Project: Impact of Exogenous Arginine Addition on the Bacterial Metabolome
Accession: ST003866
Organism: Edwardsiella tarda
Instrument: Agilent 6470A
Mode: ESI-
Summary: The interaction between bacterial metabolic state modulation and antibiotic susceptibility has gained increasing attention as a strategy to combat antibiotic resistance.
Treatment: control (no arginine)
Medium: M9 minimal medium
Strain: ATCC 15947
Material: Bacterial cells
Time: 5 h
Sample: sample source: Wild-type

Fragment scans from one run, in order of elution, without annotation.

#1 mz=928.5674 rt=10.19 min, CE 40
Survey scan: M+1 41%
strong (>30%): 267.232 295.264 435.251 492.309
medium (5-30%): 78.958 112.984 140.010 167.010 196.037

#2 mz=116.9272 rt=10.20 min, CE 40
strong (>30%): 116.928
medium (5-30%): 99.924
weak (<5%): 100.925

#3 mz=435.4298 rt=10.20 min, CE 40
strong (>30%): 267.233
medium (5-30%): 78.958 110.984 167.010

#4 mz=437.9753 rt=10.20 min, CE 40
strong (>30%): 267.233 268.236 269.239
medium (5-30%): 78.958 110.984 167.011 169.015 270.242

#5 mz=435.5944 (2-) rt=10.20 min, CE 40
strong (>30%): 267.233
medium (5-30%): 78.958 110.984 167.011 268.236

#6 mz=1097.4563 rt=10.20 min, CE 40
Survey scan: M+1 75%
strong (>30%): 267.233 435.251 503.238
medium (5-30%): 78.958 110.984 112.984 167.010 219.974 268.237 893.491

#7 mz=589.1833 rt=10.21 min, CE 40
strong (>30%): 112.984 115.919 130.943 248.960
medium (5-30%): 100.932 180.972 218.927 218.954 316.948
weak (<5%): 250.940

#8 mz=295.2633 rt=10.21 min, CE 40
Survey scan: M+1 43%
strong (>30%): 295.264
medium (5-30%): 130.983 158.978
weak (<5%): 114.988 187.194 214.754 224.778 254.985

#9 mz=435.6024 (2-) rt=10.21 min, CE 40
strong (>30%): 267.233
medium (5-30%): 78.958 110.984 167.010 268.236

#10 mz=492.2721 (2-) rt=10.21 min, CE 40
strong (>30%): 295.264
medium (5-30%): 78.958 196.037 267.233
weak (<5%): 140.011

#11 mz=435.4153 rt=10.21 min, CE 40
strong (>30%): 267.233
medium (5-30%): 78.958 110.984 167.010 268.236

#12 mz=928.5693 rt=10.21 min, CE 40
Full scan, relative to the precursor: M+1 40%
strong (>30%): 267.233 295.264 435.250 492.309
medium (5-30%): 78.958 112.985 140.011 167.011 196.038 296.268 493.312
weak (<5%): 110.984 384.936 388.099

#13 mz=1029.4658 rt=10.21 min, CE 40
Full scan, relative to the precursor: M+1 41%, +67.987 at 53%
strong (>30%): 267.233 435.251
medium (5-30%): 78.958 110.984 167.010 217.907 268.236 503.239 893.490

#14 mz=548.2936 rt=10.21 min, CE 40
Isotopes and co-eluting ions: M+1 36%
strong (>30%): 283.264 480.309
medium (5-30%): 78.958 152.995 196.038 217.897 224.784
weak (<5%): 217.933 480.388

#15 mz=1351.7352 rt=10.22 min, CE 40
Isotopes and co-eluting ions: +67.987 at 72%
strong (>30%): 267.233 435.251
medium (5-30%): 110.984 167.010 893.493

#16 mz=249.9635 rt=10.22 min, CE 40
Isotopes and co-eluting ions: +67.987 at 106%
strong (>30%): 79.956 112.984 113.988 223.923
medium (5-30%): 82.898 129.829 173.118 221.180 223.945

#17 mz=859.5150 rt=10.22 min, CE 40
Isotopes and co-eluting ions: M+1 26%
strong (>30%): 255.232 267.233 423.254 435.251
medium (5-30%): 60.064 78.958 110.984 167.010 187.049 224.784 227.201 236.948 382.937 455.653 654.058

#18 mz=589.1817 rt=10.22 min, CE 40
strong (>30%): 112.984 115.919 130.943 248.960
medium (5-30%): 100.932 180.972 316.946
weak (<5%): 250.942 384.936

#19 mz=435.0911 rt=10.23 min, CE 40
strong (>30%): 267.233
medium (5-30%): 78.958 110.984 167.010

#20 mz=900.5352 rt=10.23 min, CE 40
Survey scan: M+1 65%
strong (>30%): 267.233 464.278
medium (5-30%): 78.958 167.011 196.036 417.777 435.252
weak (<5%): 109.050 112.984 131.974 136.069 354.712 450.119

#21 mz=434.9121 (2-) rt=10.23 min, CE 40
strong (>30%): 267.233
medium (5-30%): 78.958 110.984 167.010

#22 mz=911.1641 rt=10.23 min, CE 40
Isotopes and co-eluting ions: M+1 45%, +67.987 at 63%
strong (>30%): 112.984 248.960 267.233 435.253 503.240
medium (5-30%): 78.958 167.011 180.972 219.774 268.236 299.308 316.948 446.928 593.208 639.222 694.364 806.287

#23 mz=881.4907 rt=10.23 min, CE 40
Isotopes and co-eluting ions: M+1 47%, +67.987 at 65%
strong (>30%): 255.233 267.232 423.251 435.251
medium (5-30%): 78.958 110.984 167.010 224.763 507.281 881.502
weak (<5%): 72.065 80.981 224.785 241.753 267.265

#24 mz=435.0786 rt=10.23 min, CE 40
strong (>30%): 267.233
medium (5-30%): 78.958 110.984 167.011

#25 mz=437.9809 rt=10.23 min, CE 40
strong (>30%): 267.233 268.236 269.239
medium (5-30%): 78.958 110.984 167.010 270.242
weak (<5%): 168.014 169.015

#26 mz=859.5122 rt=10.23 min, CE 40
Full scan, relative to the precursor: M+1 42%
strong (>30%): 255.233 267.233 423.253 435.251
medium (5-30%): 78.958 95.085 110.984 112.984 148.019 162.188 167.011 185.022 200.834 236.949 259.969 372.924 403.228 440.914 694.752 788.551 815.963

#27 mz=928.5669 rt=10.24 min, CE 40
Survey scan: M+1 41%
strong (>30%): 267.232 295.264 435.252 492.310
medium (5-30%): 64.892 78.958 112.984 124.871 152.994 167.011 196.037 384.938 404.719 702.558 747.789 787.141

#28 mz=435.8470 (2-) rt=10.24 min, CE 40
strong (>30%): 267.233
medium (5-30%): 78.958 110.984 167.011 268.236

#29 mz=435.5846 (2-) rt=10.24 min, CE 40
strong (>30%): 267.233
medium (5-30%): 78.958 110.984 167.011 268.236

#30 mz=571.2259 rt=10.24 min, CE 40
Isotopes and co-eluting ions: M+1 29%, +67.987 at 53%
strong (>30%): 267.233 435.252
medium (5-30%): 78.958 110.984 167.011 503.239
weak (<5%): 112.984

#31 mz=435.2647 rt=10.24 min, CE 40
strong (>30%): 267.233
medium (5-30%): 78.958 110.984 167.010 268.236

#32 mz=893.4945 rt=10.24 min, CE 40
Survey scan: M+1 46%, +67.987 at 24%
strong (>30%): 267.233 435.252
medium (5-30%): 78.958 110.984 167.011 893.493

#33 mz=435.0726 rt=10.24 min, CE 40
strong (>30%): 267.233
medium (5-30%): 78.958 110.984 167.011

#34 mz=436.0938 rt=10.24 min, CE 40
strong (>30%): 267.233 268.236
medium (5-30%): 78.958 110.984 167.011

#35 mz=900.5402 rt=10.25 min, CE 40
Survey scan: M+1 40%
strong (>30%): 267.233 464.278
medium (5-30%): 78.958 152.994 268.237 435.250

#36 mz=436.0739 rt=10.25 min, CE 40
strong (>30%): 267.233 268.236
medium (5-30%): 78.958 110.984 167.011

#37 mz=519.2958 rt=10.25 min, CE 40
strong (>30%): 78.958 167.010 218.053 267.233
medium (5-30%): 61.987 110.984 136.931 152.995 164.926 218.019 218.084 250.962 268.974 387.162 422.860 435.251 473.199 484.730
weak (<5%): 217.990

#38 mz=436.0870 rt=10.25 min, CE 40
strong (>30%): 267.233 268.237
medium (5-30%): 78.958 110.984 167.011

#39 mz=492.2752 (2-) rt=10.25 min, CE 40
strong (>30%): 295.264
medium (5-30%): 78.958 196.037 227.201 267.233
weak (<5%): 140.011 152.995 256.236

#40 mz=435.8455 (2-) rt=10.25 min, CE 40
strong (>30%): 267.233
medium (5-30%): 78.958 110.984 167.010 268.236

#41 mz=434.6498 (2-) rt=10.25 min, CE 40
strong (>30%): 267.233
medium (5-30%): 78.958 110.984 167.011

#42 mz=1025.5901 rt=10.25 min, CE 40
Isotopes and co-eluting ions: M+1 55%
strong (>30%): 78.958 152.995 267.233 1025.586
medium (5-30%): 96.968 268.235 560.299

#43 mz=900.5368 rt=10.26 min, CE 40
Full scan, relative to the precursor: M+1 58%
strong (>30%): 267.233 464.278
medium (5-30%): 78.958 152.995 435.253
weak (<5%): 167.010 268.071 729.559

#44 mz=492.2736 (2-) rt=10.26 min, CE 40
strong (>30%): 295.264
medium (5-30%): 78.958 152.995 196.037 227.201 267.233
weak (<5%): 256.236

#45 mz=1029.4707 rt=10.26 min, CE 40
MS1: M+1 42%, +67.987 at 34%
strong (>30%): 267.233 435.251
medium (5-30%): 78.958 110.984 167.011 268.236 503.239 893.493

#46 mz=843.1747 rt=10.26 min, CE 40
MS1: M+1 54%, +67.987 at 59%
strong (>30%): 112.984 267.233 503.236
medium (5-30%): 78.958 110.984 167.010 180.972 240.131 248.961 322.920 378.943 435.250 468.228 502.818 571.233 593.212 639.213 695.043
weak (<5%): 92.875 234.172 453.413

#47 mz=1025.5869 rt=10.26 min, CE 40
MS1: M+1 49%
strong (>30%): 78.958 152.995 267.233 1025.587
medium (5-30%): 96.968 560.300

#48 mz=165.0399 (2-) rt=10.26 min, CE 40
strong (>30%): 149.008 165.040
medium (5-30%): 136.931 219.732
weak (<5%): 74.989 116.994

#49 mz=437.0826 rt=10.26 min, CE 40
strong (>30%): 267.233 268.236 269.239
medium (5-30%): 78.958 110.984 167.010

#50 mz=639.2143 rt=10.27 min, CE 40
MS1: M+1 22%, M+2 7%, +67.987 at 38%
strong (>30%): 267.233 435.251
medium (5-30%): 78.958 110.984 112.984 167.011 218.198 503.239

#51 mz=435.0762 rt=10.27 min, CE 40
strong (>30%): 267.233
medium (5-30%): 78.958 110.984 167.011
